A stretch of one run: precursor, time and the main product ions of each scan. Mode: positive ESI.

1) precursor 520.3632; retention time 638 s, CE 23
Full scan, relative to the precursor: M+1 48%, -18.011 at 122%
264.2682 (100), 250.3070 (35), 178.8474 (34), 77.9600 (32)
68.9391 (35), 58.9063 (33)

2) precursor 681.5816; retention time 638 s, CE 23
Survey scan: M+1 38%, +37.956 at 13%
681.5812 (18), 537.4664 (25), 456.9769 (7), 255.2105 (100)

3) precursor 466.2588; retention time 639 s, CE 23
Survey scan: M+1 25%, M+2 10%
417.9965 (100), 348.1223 (92), 239.0484 (99)

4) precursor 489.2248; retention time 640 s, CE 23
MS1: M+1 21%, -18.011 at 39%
489.2250 (100), 473.9262 (1), 433.2519 (4), 418.9936 (2)
377.1866 (2), 346.7475 (1), 322.1956 (1), 293.0782 (1)
140.8466 (1)

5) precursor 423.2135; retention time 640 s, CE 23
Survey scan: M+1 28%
423.2141 (100), 89.0597 (4), 77.8712 (2), 72.0748 (2)
60.9784 (2)

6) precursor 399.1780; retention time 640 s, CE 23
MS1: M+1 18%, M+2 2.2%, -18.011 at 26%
399.1777 (100), 381.3557 (1), 380.3528 (1), 134.1174 (2)
116.1069 (2)

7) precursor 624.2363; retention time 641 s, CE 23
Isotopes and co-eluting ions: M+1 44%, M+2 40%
564.9440 (83), 499.4417 (74), 476.3168 (84), 359.2910 (83)
295.1028 (100), 239.0952 (95), 127.8563 (76), 66.9966 (75)

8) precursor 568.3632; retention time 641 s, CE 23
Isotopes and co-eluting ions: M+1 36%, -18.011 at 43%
491.1292 (75), 483.2702 (100), 236.9887 (71)

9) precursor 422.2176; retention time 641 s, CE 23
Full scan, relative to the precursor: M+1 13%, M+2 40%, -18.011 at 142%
383.6743 (92), 259.0034 (93), 148.9266 (100), 119.8992 (98)
96.0954 (99), 50.0597 (81)

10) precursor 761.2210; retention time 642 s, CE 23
417.0332 (5), 357.0668 (4), 301.0593 (4), 300.0623 (5)
299.0620 (7), 185.0768 (5), 184.0732 (100)

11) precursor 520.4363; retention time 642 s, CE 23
180.7258 (100), 104.9869 (90), 92.7020 (96), 85.6091 (93)
65.1615 (89), 57.7703 (88)

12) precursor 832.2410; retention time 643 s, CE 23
595.9427 (6), 489.0573 (8), 473.0220 (6), 430.7605 (6)
429.0894 (13), 415.0368 (14), 355.0700 (100), 299.0621 (28)
281.0518 (14), 241.3059 (6), 239.0955 (13), 221.0849 (10)
184.0733 (14), 96.9548 (6)

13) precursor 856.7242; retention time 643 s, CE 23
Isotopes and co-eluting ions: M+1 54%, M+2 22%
555.3550 (13), 551.5025 (17), 537.4860 (100), 523.4694 (22)
509.4561 (32), 425.3261 (24), 421.9945 (12), 411.3101 (17)
243.8350 (16), 184.0735 (26), 177.0161 (14), 112.8718 (13)
105.0210 (13), 95.0246 (14)

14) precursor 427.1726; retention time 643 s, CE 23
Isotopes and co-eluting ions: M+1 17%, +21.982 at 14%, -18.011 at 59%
427.1727 (100), 224.7686 (2), 202.0657 (4), 155.1430 (3)

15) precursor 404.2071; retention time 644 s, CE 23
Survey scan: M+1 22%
312.0787 (100), 104.9243 (91), 98.9418 (90), 76.8885 (78)

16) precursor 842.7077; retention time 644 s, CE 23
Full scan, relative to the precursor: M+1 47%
758.0707 (43), 743.6160 (34), 710.9601 (34), 657.5827 (76)
647.8906 (37), 551.5023 (37), 523.4720 (100), 405.7317 (38)
316.1763 (42), 296.2226 (41), 184.0738 (85), 121.0537 (35)
120.9495 (34), 115.9791 (35)

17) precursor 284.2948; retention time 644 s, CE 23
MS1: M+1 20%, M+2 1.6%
284.2946 (100)

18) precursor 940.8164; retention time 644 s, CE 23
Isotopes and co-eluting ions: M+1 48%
531.4320 (7), 526.0950 (8), 210.9295 (9), 184.0735 (15)
180.1976 (7), 144.1423 (7), 144.1348 (8), 107.0943 (7)
102.1276 (100)

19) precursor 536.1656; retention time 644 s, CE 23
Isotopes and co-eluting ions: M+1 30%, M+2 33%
503.1078 (42), 486.6787 (27), 415.0370 (44), 414.3057 (27)
409.3025 (24), 322.0318 (27), 299.0616 (100), 289.8997 (24)
281.0513 (37), 223.1683 (25), 215.0561 (26), 211.0974 (28)
209.0983 (23), 143.8582 (26)

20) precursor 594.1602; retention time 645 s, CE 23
577.1323 (100), 556.1884 (59), 530.0121 (67), 515.9640 (58)
483.2759 (72), 327.3366 (98), 309.3267 (74), 143.1445 (61)
133.0862 (59)

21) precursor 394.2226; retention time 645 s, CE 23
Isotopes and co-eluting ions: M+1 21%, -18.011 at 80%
330.9312 (82), 209.1173 (100), 136.0332 (78), 126.8690 (82)

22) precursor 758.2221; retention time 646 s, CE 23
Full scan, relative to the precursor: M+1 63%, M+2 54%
758.2205 (6), 503.1071 (50), 429.0884 (56), 415.0361 (40)
359.0285 (39), 355.0698 (35), 341.0182 (8), 299.0615 (100)
281.0509 (37), 239.0946 (18), 225.0432 (11), 221.0845 (12)
184.0733 (36), 149.0450 (9)

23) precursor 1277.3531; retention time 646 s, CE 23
430.0895 (20), 429.0881 (51), 415.0363 (23), 359.0277 (35)
357.0689 (27), 356.0708 (53), 355.0702 (100), 301.0598 (21)
299.0613 (69), 295.1039 (20), 281.0518 (28), 239.0954 (47)
225.0434 (33), 221.0842 (55)

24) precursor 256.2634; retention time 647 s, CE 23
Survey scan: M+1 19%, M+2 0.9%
256.2632 (100), 256.1859 (1)

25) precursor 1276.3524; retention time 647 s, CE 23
503.1068 (17), 429.0880 (50), 415.0362 (22), 359.0284 (23)
355.0959 (7), 355.0698 (100), 341.0182 (14), 299.0616 (43)
295.1031 (11), 281.0509 (22), 239.0951 (29), 225.0435 (16)
221.0843 (40), 149.0450 (15)

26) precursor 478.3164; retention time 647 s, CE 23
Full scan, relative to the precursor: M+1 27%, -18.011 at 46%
403.1414 (100), 255.2150 (82), 146.0258 (82), 93.0836 (76)
92.9639 (82), 91.0061 (81)

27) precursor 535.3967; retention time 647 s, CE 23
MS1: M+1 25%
535.3964 (100), 510.3649 (2), 503.1087 (2), 483.1966 (2)
442.8288 (2), 386.0802 (2), 332.9144 (2), 299.0620 (5)
281.0491 (2), 254.7278 (2), 252.1964 (2), 216.9186 (2)
126.1457 (2), 74.0198 (2)

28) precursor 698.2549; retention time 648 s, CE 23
578.8787 (22), 537.4871 (45), 509.4546 (95), 461.3252 (25)
453.3926 (27), 397.3332 (31), 369.1224 (58), 295.1029 (58)
276.2158 (22), 239.0949 (40), 221.0852 (27), 127.0795 (21)
102.1277 (100), 85.1192 (21)

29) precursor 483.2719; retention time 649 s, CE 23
399.1775 (100), 142.8282 (54), 133.0859 (55), 131.9334 (50)
124.1641 (50), 107.9667 (61), 94.0212 (50), 89.0597 (63)

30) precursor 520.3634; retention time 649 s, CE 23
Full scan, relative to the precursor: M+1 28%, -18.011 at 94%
350.3672 (100), 273.1321 (96), 269.8041 (96), 182.9096 (85)
103.0508 (93)

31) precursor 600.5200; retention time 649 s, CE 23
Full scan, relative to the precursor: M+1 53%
462.9267 (93), 386.2992 (84), 279.9241 (100), 246.0620 (86)

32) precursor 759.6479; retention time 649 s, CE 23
759.6473 (100), 505.1077 (5), 504.1070 (7), 503.1071 (5)
431.0872 (5), 430.0891 (6), 429.0891 (9), 416.0380 (6)
415.0353 (6), 359.0291 (5), 300.0622 (7), 299.0617 (15)
281.0506 (6), 184.0735 (13)

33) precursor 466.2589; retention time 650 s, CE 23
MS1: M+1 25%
359.0799 (100), 353.8759 (87), 319.7659 (94), 220.8789 (82)
188.2330 (84), 68.0301 (94)

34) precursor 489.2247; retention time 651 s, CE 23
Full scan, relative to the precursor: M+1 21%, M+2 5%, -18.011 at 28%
489.2254 (100), 433.2497 (2), 398.8961 (1), 377.1878 (3)
367.3740 (1), 310.6708 (1), 57.0662 (1)

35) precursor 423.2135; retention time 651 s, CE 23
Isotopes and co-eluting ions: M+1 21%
423.2141 (100), 327.2715 (2), 142.9008 (2), 133.0855 (2)
110.1005 (2), 90.8993 (2), 87.0158 (2), 77.0233 (2)
71.0907 (1)

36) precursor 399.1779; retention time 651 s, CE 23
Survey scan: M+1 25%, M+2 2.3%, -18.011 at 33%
399.1778 (100), 381.3566 (1), 380.3528 (1), 134.1174 (2)
116.1070 (1)

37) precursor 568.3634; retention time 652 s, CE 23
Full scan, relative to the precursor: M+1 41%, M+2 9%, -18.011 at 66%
529.2003 (100), 258.0133 (81), 171.0727 (89), 162.1059 (86)

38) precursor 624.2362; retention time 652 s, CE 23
297.3134 (63), 295.1063 (72), 239.0955 (75), 221.0840 (100)
115.1292 (69)

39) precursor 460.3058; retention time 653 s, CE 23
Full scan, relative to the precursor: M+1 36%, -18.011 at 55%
287.9326 (78), 275.7300 (97), 196.0267 (89), 185.0674 (88)
60.9849 (100)

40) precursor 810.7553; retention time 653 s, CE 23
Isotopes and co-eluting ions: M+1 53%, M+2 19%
483.0473 (28), 270.8835 (22), 207.9993 (25), 184.0735 (85)
102.9052 (23), 102.1278 (100)

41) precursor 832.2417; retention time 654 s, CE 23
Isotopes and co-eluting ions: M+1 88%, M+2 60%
655.1196 (7), 479.4716 (7), 429.0884 (11), 415.0369 (24)
359.0280 (14), 355.0699 (100), 299.0623 (26), 281.0508 (11)
257.0352 (7), 239.0949 (16), 221.0844 (15), 184.0730 (13)
149.0454 (8), 111.1124 (6)

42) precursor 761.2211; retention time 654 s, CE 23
506.1048 (5), 299.0626 (8), 185.0771 (4), 184.0732 (100)

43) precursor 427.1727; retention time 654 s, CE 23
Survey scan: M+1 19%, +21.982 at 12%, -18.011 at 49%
427.1724 (100), 376.3658 (3), 66.8934 (3)

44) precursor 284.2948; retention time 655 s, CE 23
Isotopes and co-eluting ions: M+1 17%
284.2946 (100)

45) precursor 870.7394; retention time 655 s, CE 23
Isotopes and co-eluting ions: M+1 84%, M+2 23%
771.0507 (20), 551.5023 (75), 523.4715 (100), 453.3583 (70)
451.3423 (18), 446.9799 (20), 439.3430 (43), 425.3260 (51)
341.4247 (20), 314.9579 (19), 276.7843 (20), 258.8143 (19)

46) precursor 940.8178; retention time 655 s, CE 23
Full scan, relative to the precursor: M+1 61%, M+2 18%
772.1017 (8), 571.5068 (8), 561.3040 (7), 555.4265 (8)
248.1657 (8), 229.0319 (10), 184.0736 (8), 177.1859 (7)
102.1276 (100)

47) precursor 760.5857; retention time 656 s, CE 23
505.1044 (16), 504.1065 (10), 431.0875 (16), 430.0880 (8)
417.0353 (12), 415.0381 (7), 359.0288 (9), 355.0705 (11)
301.0599 (10), 300.0622 (15), 299.0617 (20), 281.0515 (11)
239.0954 (8), 184.0733 (100)

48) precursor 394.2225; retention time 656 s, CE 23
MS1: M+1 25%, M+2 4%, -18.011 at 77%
331.3353 (56), 252.2900 (67), 202.0655 (100), 95.0792 (45)
80.0554 (57), 66.9035 (44), 58.0785 (44)

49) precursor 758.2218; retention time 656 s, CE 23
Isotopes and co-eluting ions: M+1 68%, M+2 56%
503.1077 (63), 429.0884 (62), 415.0366 (47), 359.0288 (45)
355.0705 (47), 341.0190 (9), 299.0618 (100), 295.1042 (9)
281.0510 (43), 239.0950 (23), 225.0435 (9), 221.0844 (19)
184.0731 (32), 149.0449 (11)

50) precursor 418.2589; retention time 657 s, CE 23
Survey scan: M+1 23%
282.8428 (87), 258.1400 (100), 219.9187 (91), 126.9250 (91)
93.0835 (84), 69.9846 (89), 62.0608 (90)

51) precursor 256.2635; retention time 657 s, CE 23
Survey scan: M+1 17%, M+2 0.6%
256.2632 (100)

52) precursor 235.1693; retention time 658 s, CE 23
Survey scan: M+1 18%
235.1691 (100), 115.9706 (1)

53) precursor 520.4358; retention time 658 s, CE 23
268.0218 (37), 264.2683 (100), 87.0011 (37), 76.0635 (36)

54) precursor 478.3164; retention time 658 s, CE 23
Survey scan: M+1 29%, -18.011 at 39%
250.6546 (100), 222.7272 (79), 212.8010 (100), 202.7703 (89)
124.1064 (94), 119.6578 (80), 93.7885 (89), 87.7592 (97)
87.3957 (84), 85.8343 (100), 75.7974 (95), 67.7688 (91)
52.2969 (86)

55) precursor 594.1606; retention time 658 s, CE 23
458.5176 (72), 452.4083 (63), 374.7404 (73), 327.3378 (77)
310.3101 (100)

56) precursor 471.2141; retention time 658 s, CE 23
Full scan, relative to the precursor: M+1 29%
471.2139 (100), 405.3203 (6), 315.8492 (5), 237.1344 (6)
208.2546 (5), 116.1380 (4), 58.0020 (5), 55.9809 (4)

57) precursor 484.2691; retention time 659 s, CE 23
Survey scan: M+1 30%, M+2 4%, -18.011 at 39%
484.2747 (100), 467.3575 (14), 437.8540 (6), 411.4066 (8)
399.1772 (15), 362.3278 (6), 229.2147 (7), 120.1320 (6)
111.8727 (6), 107.9673 (8), 56.9816 (7)

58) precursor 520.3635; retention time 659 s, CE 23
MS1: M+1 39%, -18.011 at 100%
510.7206 (57), 358.1419 (57), 310.9607 (53), 264.2686 (100)
222.8010 (48), 146.0904 (54), 128.1416 (56), 90.9179 (50)
89.0407 (45), 73.0553 (60)

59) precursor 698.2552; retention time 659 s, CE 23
649.9669 (23), 537.4866 (48), 509.4573 (69), 481.4263 (36)
369.1219 (67), 322.0543 (24), 312.2819 (24), 295.1026 (44)
239.0947 (40), 221.0842 (34), 202.0656 (34), 166.8035 (22)
102.1276 (100), 80.9482 (25)

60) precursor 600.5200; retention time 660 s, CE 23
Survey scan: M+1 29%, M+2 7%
133.0860 (100), 95.6532 (89), 95.6298 (76), 82.7759 (74)
67.0686 (97), 65.4133 (81)

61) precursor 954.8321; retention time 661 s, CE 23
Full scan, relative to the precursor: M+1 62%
603.8807 (4), 357.2610 (5), 260.8921 (4), 184.0740 (5)
102.1277 (100)

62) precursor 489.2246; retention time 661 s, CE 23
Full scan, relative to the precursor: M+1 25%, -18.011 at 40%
489.2252 (100), 433.2512 (3), 418.9948 (2), 377.1869 (2)
224.9465 (1), 164.8998 (1), 160.9345 (1), 146.0299 (1)
56.9981 (1)

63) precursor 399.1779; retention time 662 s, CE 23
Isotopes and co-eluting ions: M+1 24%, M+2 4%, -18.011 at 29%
399.1776 (100), 381.3572 (1), 380.3530 (2), 134.1176 (2)
127.1113 (1), 116.1068 (1)

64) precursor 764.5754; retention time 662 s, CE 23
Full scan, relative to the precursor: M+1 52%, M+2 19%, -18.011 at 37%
705.4716 (5), 663.4551 (24), 607.3903 (14), 534.9954 (5)
526.9976 (5), 418.8644 (5), 390.9357 (5), 343.1960 (5)
327.9928 (5), 212.8114 (4), 184.0738 (8), 179.1240 (5)
102.1277 (100), 91.1215 (5)

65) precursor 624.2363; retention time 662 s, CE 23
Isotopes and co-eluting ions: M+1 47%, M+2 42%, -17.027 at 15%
476.4943 (54), 439.4444 (52), 407.4154 (48), 295.1025 (100)
221.0829 (57), 168.1883 (59), 129.8487 (44), 114.9673 (44)
108.0702 (43), 86.8716 (46)

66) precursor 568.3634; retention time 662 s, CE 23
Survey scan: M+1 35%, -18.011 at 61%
402.1868 (100), 374.8276 (81), 290.7881 (83), 240.8935 (81)
193.9217 (81), 98.0985 (81)

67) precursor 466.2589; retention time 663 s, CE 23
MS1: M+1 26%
270.1985 (100), 167.8916 (85), 138.8634 (79), 122.1247 (72)
120.1224 (84), 92.9360 (78), 85.0265 (82), 64.9701 (88)

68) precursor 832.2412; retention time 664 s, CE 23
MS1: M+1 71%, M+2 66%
513.3398 (14), 356.0701 (64), 355.0697 (100), 299.0623 (31)
289.3030 (15), 281.0515 (13), 264.1158 (11), 239.0953 (21)
156.8661 (11)

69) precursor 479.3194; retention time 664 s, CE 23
425.8633 (97), 399.3898 (100), 299.9807 (90), 248.9792 (81)
98.0894 (91), 63.9497 (92)

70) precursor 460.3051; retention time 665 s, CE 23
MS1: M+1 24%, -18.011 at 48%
423.4957 (94), 355.2272 (100), 282.9567 (89), 171.0676 (92)

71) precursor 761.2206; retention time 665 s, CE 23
506.1093 (5), 505.1040 (6), 432.0862 (6), 431.0828 (4)
416.0376 (5), 301.0586 (4), 299.0611 (6), 185.0770 (6)
184.0733 (100)

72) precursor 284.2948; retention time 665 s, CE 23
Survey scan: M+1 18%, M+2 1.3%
284.2946 (100)

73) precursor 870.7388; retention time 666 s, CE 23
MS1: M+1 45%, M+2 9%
810.9316 (8), 781.7354 (8), 616.8138 (9), 599.5052 (8)
554.9165 (8), 551.5027 (100), 523.4706 (11), 442.8530 (8)
441.3220 (24), 425.3263 (55), 397.3293 (10), 332.6948 (8)
183.9791 (8), 107.9552 (9)

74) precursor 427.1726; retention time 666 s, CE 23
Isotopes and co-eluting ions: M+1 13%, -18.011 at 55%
427.1724 (100), 337.8024 (3), 66.9712 (3)

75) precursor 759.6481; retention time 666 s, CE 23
759.6476 (100), 504.1089 (21), 503.1075 (14), 430.0891 (18)
429.0886 (21), 416.0375 (14), 415.0376 (15), 359.0285 (18)
355.0699 (20), 300.0620 (28), 299.0615 (51), 281.0509 (17)
221.0845 (14), 184.0733 (32)

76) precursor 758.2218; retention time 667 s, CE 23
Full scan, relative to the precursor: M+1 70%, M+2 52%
503.1073 (51), 429.0887 (58), 415.0364 (34), 359.0283 (35)
355.0701 (45), 341.0186 (13), 299.0618 (100), 295.1042 (9)
281.0506 (34), 239.0948 (17), 225.0437 (8), 221.0845 (17)
184.0731 (29), 149.0450 (13)

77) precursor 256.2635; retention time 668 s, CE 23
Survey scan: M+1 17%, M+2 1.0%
256.2632 (100)

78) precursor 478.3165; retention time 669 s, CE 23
455.9131 (94), 307.7743 (100), 229.0549 (84), 112.8993 (87)
61.9615 (94), 55.0047 (93)

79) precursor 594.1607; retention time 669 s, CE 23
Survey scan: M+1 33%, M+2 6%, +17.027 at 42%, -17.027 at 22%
577.1343 (100), 440.4173 (38), 297.0403 (35), 267.2833 (37)
120.1114 (39)

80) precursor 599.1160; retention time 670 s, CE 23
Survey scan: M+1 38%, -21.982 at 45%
599.1154 (100), 507.8132 (4), 376.9669 (3), 320.0429 (3)

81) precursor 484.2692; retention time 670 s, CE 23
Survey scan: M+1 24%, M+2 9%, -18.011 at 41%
484.2743 (100), 467.3580 (13), 399.1781 (20), 386.9144 (7)
356.4008 (9), 202.0509 (8), 188.8106 (8), 177.1125 (8)
107.9669 (11), 89.0597 (19), 86.0394 (8), 62.0868 (8)

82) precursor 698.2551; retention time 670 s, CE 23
610.9293 (27), 537.4874 (74), 509.4562 (100), 481.4240 (34)
476.3520 (28), 453.3974 (30), 425.3630 (32), 371.9899 (30)
369.1217 (56), 295.1035 (79), 239.0948 (59), 225.0428 (32)
102.1277 (81), 97.8948 (25)

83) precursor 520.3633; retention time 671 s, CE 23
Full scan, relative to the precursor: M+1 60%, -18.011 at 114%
408.7374 (88), 363.8065 (98), 307.8201 (100), 202.8202 (99)

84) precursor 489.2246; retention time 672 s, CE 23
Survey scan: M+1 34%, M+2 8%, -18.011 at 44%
489.2253 (100), 469.7177 (1), 433.2494 (2), 377.1882 (4)
158.9364 (1), 123.9025 (1)

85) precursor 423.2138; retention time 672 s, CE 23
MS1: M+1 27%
423.2141 (100), 245.7422 (1), 191.5683 (2), 159.7646 (2)
120.4553 (2), 93.8376 (2), 91.7491 (1), 90.3039 (1)
89.4370 (2), 89.0596 (3), 62.2976 (2), 60.4403 (2)

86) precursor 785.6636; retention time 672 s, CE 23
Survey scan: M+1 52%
785.6633 (100), 769.1753 (4), 540.5023 (3), 405.6624 (2)
384.7408 (2), 201.8091 (2), 184.0734 (7), 150.9996 (2)
98.9878 (2), 90.0331 (2)

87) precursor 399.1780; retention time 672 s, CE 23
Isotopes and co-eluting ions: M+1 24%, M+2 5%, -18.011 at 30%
399.1777 (100), 381.3539 (1), 380.3528 (1), 134.1174 (2)
116.1069 (1), 81.0697 (1)

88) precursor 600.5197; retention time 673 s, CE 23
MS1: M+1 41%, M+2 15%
439.8513 (63), 415.2537 (100), 309.3805 (79), 307.1526 (77)
68.9783 (67)

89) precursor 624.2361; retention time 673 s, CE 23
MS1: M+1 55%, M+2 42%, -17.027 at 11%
279.4048 (93), 264.6343 (89), 142.1286 (100), 104.5922 (88)
98.7717 (93)

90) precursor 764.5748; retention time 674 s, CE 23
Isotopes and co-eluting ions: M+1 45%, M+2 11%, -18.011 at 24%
746.7740 (77), 745.7042 (5), 688.4523 (5), 679.5155 (5)
663.4529 (21), 607.3924 (14), 577.2189 (6), 375.1758 (5)
292.0746 (5), 184.0731 (9), 169.0868 (5), 162.2092 (6)
127.9872 (5), 102.1276 (100)

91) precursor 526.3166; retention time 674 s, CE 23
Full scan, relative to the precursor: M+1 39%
508.6111 (53), 459.1826 (61), 441.2249 (100), 327.2015 (85)
133.0861 (85), 113.8856 (57), 75.9608 (55)

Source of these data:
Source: Homo sapiens
Acquired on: Thermo Orbitrap Exploris 240
Study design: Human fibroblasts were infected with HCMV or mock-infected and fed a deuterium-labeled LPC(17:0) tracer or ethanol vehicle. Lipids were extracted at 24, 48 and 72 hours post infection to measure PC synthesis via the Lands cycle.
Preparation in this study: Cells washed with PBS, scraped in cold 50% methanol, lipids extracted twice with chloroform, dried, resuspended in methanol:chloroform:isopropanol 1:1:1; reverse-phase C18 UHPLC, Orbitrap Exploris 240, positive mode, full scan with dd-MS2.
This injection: strain: HFF-hTERT fibroblasts; time: 48 hours post infection; treatment: HCMV infection (TB40/E-GFP); material: cultured fibroblast cells
Dataset: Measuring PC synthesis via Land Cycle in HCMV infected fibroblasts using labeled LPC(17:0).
